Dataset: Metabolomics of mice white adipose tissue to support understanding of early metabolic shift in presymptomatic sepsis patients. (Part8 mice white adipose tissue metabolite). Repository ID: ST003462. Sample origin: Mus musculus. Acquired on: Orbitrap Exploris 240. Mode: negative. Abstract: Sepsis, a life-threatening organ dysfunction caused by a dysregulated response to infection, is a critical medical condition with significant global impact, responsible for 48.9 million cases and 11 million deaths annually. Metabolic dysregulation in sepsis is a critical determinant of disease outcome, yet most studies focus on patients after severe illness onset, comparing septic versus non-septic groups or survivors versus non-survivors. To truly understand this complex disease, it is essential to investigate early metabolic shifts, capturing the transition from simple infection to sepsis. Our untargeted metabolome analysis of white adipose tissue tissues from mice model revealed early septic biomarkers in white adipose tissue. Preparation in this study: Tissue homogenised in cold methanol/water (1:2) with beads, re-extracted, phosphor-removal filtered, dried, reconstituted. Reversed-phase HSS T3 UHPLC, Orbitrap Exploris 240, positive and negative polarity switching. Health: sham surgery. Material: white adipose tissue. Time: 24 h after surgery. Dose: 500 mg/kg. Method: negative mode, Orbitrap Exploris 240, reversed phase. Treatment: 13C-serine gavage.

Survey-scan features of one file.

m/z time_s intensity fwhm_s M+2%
238.875 162 1.2e5 112 -
159.860 162 3.9e4 39 -
102.934 164 7.7e4 5 -
416.797 167 2.7e4 73 -
171.904 168 3.0e4 99 -
228.897 168 2.7e4 23 -
218.867 170 2.8e4 21 -
303.913 172 7.2e4 110 -
148.939 173 2.7e4 20 -
213.873 174 1.2e5 112 -
248.904 174 8.1e4 113 -
295.882 174 3.5e4 104 -
283.856 175 6.5e4 73 -
257.857 175 3.0e4 58 -
255.861 175 2.6e4 14 -
133.907 178 1.0e5 17 -
216.870 183 4.4e4 41 -
216.871 185 2.9e4 11 -
145.941 185 5.2e4 79 -
102.934 189 8.5e4 16 -
133.907 191 1.0e5 21 -
208.935 191 2.7e4 37 -
455.787 194 4.1e4 112 -
242.078 200 3.0e4 6 -
218.868 200 3.0e4 38 -
217.871 202 2.7e4 44 -
210.879 203 5.3e4 52 -
216.872 203 3.7e4 22 -
102.934 203 7.9e4 19 -
455.758 209 3.8e4 115 -
646.687 209 2.8e4 43 -
133.907 211 9.1e4 9 -
173.876 211 3.0e4 32 -
194.924 211 2.6e4 87 -
220.909 212 5.8e4 113 -
133.907 218 8.9e4 9 -
656.715 220 1.1e5 80 -
453.786 220 7.6e4 112 -
75.009 220 4.5e4 46 -
654.720 220 3.5e4 73 -
